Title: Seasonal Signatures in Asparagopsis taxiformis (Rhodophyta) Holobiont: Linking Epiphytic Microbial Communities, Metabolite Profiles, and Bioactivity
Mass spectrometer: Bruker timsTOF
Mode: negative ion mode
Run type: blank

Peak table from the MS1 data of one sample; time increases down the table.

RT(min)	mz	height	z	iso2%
13.63	506.8326	2.6e3	-	-
13.63	416.8422	2.4e3	-	-
13.67	144.9649	4.3e3	-	-
13.67	440.8607	4.1e3	-	-
13.69	299.0444	3.6e3	-	-
13.71	239.0777	3.9e4	1	9
13.71	261.0597	9.4e3	-	-
13.71	339.0030	4.7e3	-	-
13.71	407.0165	2.6e3	-	-
13.71	512.9807	2.3e3	-	-
13.71	341.0447	2.1e3	-	-
13.74	221.0673	6.4e3	-	-
13.74	301.0524	5.1e3	-	-
13.76	293.1761	4.3e4	1	-
13.76	236.1059	1.4e4	1	-
13.76	221.1547	9.6e3	-	-
13.76	220.1468	4.6e3	-	-
13.76	315.1579	4.1e3	-	-
13.76	204.9136	3.0e3	-	-
13.76	343.0632	2.2e3	-	-
13.82	390.8320	2.8e3	-	-
13.82	161.1004	1.9e3	-	-
13.82	166.9576	1.8e3	-	-
13.85	456.8041	2.2e3	-	-
13.87	244.8752	8.4e3	-	-
13.87	284.8677	4.8e3	-	-
13.87	244.9061	2.7e3	-	-
13.87	237.0985	1.7e3	-	-
13.90	178.9032	6.8e3	-	-
13.92	277.1844	4.9e3	-	-
13.92	544.9668	2.8e3	-	-
13.92	220.9142	2.0e3	-	-
13.92	392.8553	1.7e3	-	-
13.94	235.1218	9.3e3	-	-
13.94	221.1550	8.2e3	-	-
13.94	292.1923	3.9e3	-	-
13.98	291.2003	3.8e3	-	-
13.98	206.1553	2.9e3	-	-
13.98	286.8912	2.3e3	-	-
13.98	300.8107	1.9e3	-	-
14.01	311.1689	2.5e3	-	-
14.05	305.2160	2.5e3	-	-
14.08	352.8629	2.3e3	-	-
14.10	325.1849	3.3e3	-	-
14.17	339.2002	6.5e3	-	-
14.17	274.1816	2.9e3	-	-
14.22	473.2824	3.6e3	-	-
14.24	443.1416	2.0e3	-	-
14.26	196.8694	2.7e3	-	-
14.26	156.9550	2.0e3	-	-
14.28	216.8542	3.2e3	-	-
14.32	256.8469	3.8e3	-	-
14.32	199.1702	3.5e3	-	-
14.32	100.9336	3.5e3	-	-
14.33	672.2928	2.9e3	-	-
14.35	365.1642	1.0e4	1	20
14.35	419.1514	2.6e3	-	-
14.39	718.3143	4.2e3	-	-
14.40	343.2672	2.1e3	-	-
14.40	617.4821	2.0e3	-	-
14.40	221.0672	1.7e3	-	-
14.42	305.1976	2.5e4	1	-
14.42	701.5936	1.0e4	-	-
14.42	174.8872	4.8e3	-	-
14.42	330.2910	4.0e3	-	-
14.42	381.3739	2.5e3	-	-
14.42	225.1858	1.8e3	-	-
14.44	389.3092	1.4e4	1	-
14.44	641.5728	6.0e3	-	-
14.44	511.3593	3.8e3	-	-
14.44	534.4089	3.3e3	-	-
14.44	409.2652	3.0e3	-	-
14.44	468.2889	2.3e3	-	-
14.44	446.2415	1.7e3	-	-
14.45	473.3850	1.5e4	1	-
14.45	465.2242	2.8e3	-	-
14.45	703.5963	2.2e3	-	-
14.47	329.2884	1.4e4	-	-
14.47	509.3617	8.5e3	-	-
14.47	679.5481	5.3e3	1	-
14.47	375.2936	2.7e3	-	-
14.47	678.6036	2.0e3	-	-
14.49	407.2655	2.6e4	-	-
14.49	533.4061	7.9e3	-	-
14.49	642.5758	3.4e3	1	-
14.49	467.2303	2.9e3	-	-
14.49	172.9579	2.7e3	-	-
14.49	449.2944	2.3e3	-	-
14.49	453.2706	2.2e3	-	-
14.49	176.8846	2.0e3	-	-
14.49	130.9441	1.9e3	-	-
14.51	677.5494	1.0e4	-	-
14.51	467.2866	6.3e3	-	-
14.51	519.3905	3.8e3	1	-
14.51	429.2473	3.1e3	-	-
14.51	307.1959	2.3e3	-	-
14.51	714.5802	1.9e3	-	-
14.51	213.1863	1.8e3	-	-
14.52	443.2420	1.2e4	1	-
14.52	702.5965	5.4e3	-	-
